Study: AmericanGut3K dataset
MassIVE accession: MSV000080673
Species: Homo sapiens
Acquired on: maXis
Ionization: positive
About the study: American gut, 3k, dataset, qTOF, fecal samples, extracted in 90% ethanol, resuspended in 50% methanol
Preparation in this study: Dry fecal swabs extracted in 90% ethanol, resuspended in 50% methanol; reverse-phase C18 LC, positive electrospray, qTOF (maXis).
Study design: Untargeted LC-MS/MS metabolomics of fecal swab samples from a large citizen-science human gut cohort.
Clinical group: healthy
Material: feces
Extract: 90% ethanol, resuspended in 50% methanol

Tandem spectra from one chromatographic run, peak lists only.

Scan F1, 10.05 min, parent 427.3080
90.9731 67
141.1275 99
142.1222 55
173.0957 93
187.1758 99
188.9740 73
295.8993 93
384.9691 55
411.0103 58
424.4031 47
424.4557 58
425.3266 157
425.3837 82
427.3045 999

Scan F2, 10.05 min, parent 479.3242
98.9810 274
104.1060 38
124.9399 45
135.1137 58
175.1481 67
187.1114 45
227.2002 81
243.2884 40
244.0799 58
263.1300 40
283.1689 52
311.1193 81
342.7674 58
348.2700 72
435.3268 49
435.3688 38
436.3618 40
476.9623 45
479.3238 999

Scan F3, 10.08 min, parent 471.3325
303.1230 48
303.9890 52
311.1718 75
349.1931 32
387.9895 36
407.9549 42
411.0492 55
425.3351 44
427.2621 44
429.0293 32
451.3883 71
468.2574 55
468.3561 36
468.9446 61
469.2273 50
469.3192 40
471.3272 999

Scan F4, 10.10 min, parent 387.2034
76.9305 34
148.9368 30
161.1298 30
185.0128 38
216.9208 22
341.1940 206
343.2016 30
371.2353 53
385.2551 226
387.1981 999

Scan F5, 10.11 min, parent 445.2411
80.9468 52
107.9654 90
123.1168 63
133.9693 76
177.1086 63
283.1491 40
341.1908 58
342.1854 63
356.0110 45
397.0422 40
399.2280 61
399.2592 72
427.3395 63
432.0667 112
442.3956 63
443.3040 328
443.3327 350
445.2405 999

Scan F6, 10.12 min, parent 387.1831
79.0243 190
132.0595 144
208.9146 128
210.1871 108
216.9214 87
216.9730 87
222.9729 144
341.1904 318
341.2278 123
371.2160 174
372.2124 251
380.7989 87
384.2425 144
385.2528 999
385.2945 620

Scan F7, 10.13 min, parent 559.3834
87.0386 74
88.0373 66
90.0622 48
93.0519 66
163.1502 36
193.0901 62
221.1412 58
273.2393 60
283.2819 100
291.2196 32
298.2811 62
325.9676 66
330.8407 60
371.2262 52
405.9819 36
423.1592 56
503.2640 34
512.9709 34
515.2574 38
515.3165 58
536.3667 74
551.3121 34
556.3817 102
557.3699 168
559.3804 999

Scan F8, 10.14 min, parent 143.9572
117.9562 42
117.9805 69
121.9655 999
131.9622 142
141.9797 56

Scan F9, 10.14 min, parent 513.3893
89.0617 726
117.0905 568
147.0286 636
221.1145 409
283.1773 590
327.1948 545
343.8254 522
353.2143 386
372.3311 500
403.2353 659
411.3444 772
461.2757 545
465.3888 386
469.3110 545
510.3944 999
510.5067 636
511.2181 636
511.2783 409
511.4084 363

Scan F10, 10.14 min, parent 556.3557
80.9496 256
87.0424 358
113.0724 248
119.0902 205
124.0845 273
191.1400 188
195.1167 213
203.1253 478
204.1277 213
209.0142 188
226.1162 196
252.2689 171
261.1740 256
360.2864 188
427.1092 333
457.2779 179
471.1254 248
490.9941 222
511.3414 222
515.9971 230
529.2678 205
538.1371 196
553.0337 188
553.3518 282
554.3813 367
554.4221 999
554.4787 256
554.5197 461

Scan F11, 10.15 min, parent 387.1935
111.1133 55
225.1145 62
301.1944 29
316.2781 24
385.1805 35
385.2163 78
385.2626 59
387.1949 999

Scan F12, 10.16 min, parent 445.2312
107.9644 178
195.0630 222
246.0844 215
341.2025 259
399.2286 318
443.3050 666
443.3355 999

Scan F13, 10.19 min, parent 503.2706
87.0417 363
163.1475 337
203.1305 363
207.0074 260
332.9515 376
401.2540 233
418.9980 233
429.2780 272
435.1997 208
437.2201 324
457.2763 285
459.2915 480
464.9343 233
483.3516 324
500.3420 999
501.3041 493
501.3753 713

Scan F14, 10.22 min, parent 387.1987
133.0823 52
135.1180 60
156.1488 47
190.9082 61
198.1466 34
243.1059 37
253.1275 54
273.9760 43
281.0427 32
322.9093 54
341.1609 43
341.1982 142
341.9726 34
353.1595 34
371.2269 76
385.2203 34
385.2603 272
387.1980 999

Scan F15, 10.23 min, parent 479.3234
89.0545 56
116.9940 67
136.0559 53
242.2837 75
267.1723 45
277.1665 67
311.1428 51
312.1443 69
330.8545 53
345.0836 83
399.7877 59
419.2397 53
435.3618 51
458.0244 83
459.2732 61
476.4286 51
477.1815 45
477.2816 107
479.3223 999

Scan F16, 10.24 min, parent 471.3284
80.9474 77
144.9974 80
216.9231 88
241.1555 97
292.2660 60
395.3109 54
404.9836 63
419.7051 117
423.9564 77
431.0983 88
450.8015 57
469.1801 57
469.2397 48
469.3130 57
469.3735 54
471.3350 999

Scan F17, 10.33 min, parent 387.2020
92.0562 38
163.0015 47
314.0575 44
326.8772 32
341.1924 99
342.1567 55
346.0226 44
371.2068 45
385.2516 309
385.2956 100
387.1992 999

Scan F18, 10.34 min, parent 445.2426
295.1942 65
311.1499 45
341.2090 47
359.0233 36
364.9948 51
385.2720 67
399.2341 256
403.2629 45
443.0371 56
443.2941 131
443.3457 51
445.2403 999

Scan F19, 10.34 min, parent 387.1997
258.9794 40
325.9561 40
346.9732 30
371.2232 57
385.1199 47
385.2588 138
385.2910 89
387.1980 999

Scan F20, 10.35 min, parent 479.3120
98.9837 914
183.0363 474
267.1731 999
295.0587 355
300.9579 711
311.3013 457
312.1326 525
353.2557 305
464.4806 440
475.7106 305

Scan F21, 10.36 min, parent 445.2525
118.0881 468
192.9598 207
262.9129 207
296.1496 216
343.2078 180
352.6812 207
372.2541 360
391.0471 288
399.2440 576
400.2418 171
423.8007 189
442.2984 189
443.2041 162
443.2265 171
443.3019 234
443.3322 999

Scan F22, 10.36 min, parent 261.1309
90.9725 110
135.0789 43
214.0103 51
230.1572 64
243.8819 41
245.1483 77
261.1281 999

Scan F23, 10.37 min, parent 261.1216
126.9667 575
189.0912 848
190.0774 696
192.8658 878
259.1765 999

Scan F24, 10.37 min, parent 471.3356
171.1291 40
231.2045 48
272.0444 56
353.1846 44
468.2290 42
468.3426 56
469.2264 98
469.3127 38
469.4024 66
471.3329 999

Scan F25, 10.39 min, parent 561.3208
95.0829 32
97.0633 42
184.0687 36
280.2279 34
282.2811 110
303.1117 28
308.3087 57
309.3175 32
322.1292 62
327.3307 81
371.2254 37
417.2239 28
499.0010 47
514.5015 26
515.3370 37
516.3527 63
535.5422 41
558.5609 47
559.2027 28
559.3826 639
559.5120 312
561.3224 999

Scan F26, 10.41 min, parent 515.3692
141.1619 326
152.0331 469
226.8875 550
282.0103 693
283.2654 509
295.1905 428
349.9155 509
380.9961 326
384.9453 367
390.7495 509
431.2647 489
433.9977 652
445.1932 408
456.0135 367
458.4353 326
467.3475 489
472.7464 408
510.1407 408
512.1534 326
512.3152 509
512.3706 530
512.4379 347
513.3320 326
513.4026 999

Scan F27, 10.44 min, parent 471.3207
89.0593 48
98.9840 73
118.9561 70
177.1144 52
190.9017 73
206.1967 70
226.1898 75
233.1151 50
252.9658 60
259.9753 62
273.1344 60
274.2483 41
294.9978 46
314.0399 41
317.0676 62
367.2057 77
397.2626 66
415.3611 48
423.3538 39
428.9973 66
468.3501 66
468.5261 35
468.9783 44
469.2607 60
469.3138 46
469.3647 37
471.3227 999

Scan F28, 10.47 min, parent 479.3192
98.9833 226
124.9346 119
133.9694 92
195.0590 76
207.0161 73
242.2791 73
249.0459 79
272.9672 70
339.0883 64
371.9901 58
381.1040 64
440.3228 95
464.3526 76
476.3239 52
476.4159 64
479.3191 999

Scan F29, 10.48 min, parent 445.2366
117.9595 301
211.1207 186
219.0085 301
275.0850 203
284.9727 150
302.2301 230
384.1167 212
386.1148 274
399.2377 301
400.2369 247
406.1836 221
414.1340 301
426.2206 150
443.2498 177
443.2880 592
443.3303 999

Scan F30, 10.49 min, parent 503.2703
119.9521 348
256.2324 409
272.9855 409
283.2662 288
383.1178 242
383.2885 288
399.2377 318
411.1974 242
411.2716 469
437.1848 394
446.2533 605
457.2714 621
457.3373 394
458.2755 394
464.9628 257
501.3011 318
501.3383 999

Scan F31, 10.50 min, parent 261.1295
90.9754 88
161.9227 105
189.0916 68
203.0660 93
221.1489 96
228.8940 59
243.8740 51
261.1321 999

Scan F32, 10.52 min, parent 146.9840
123.9629 999
133.9572 106
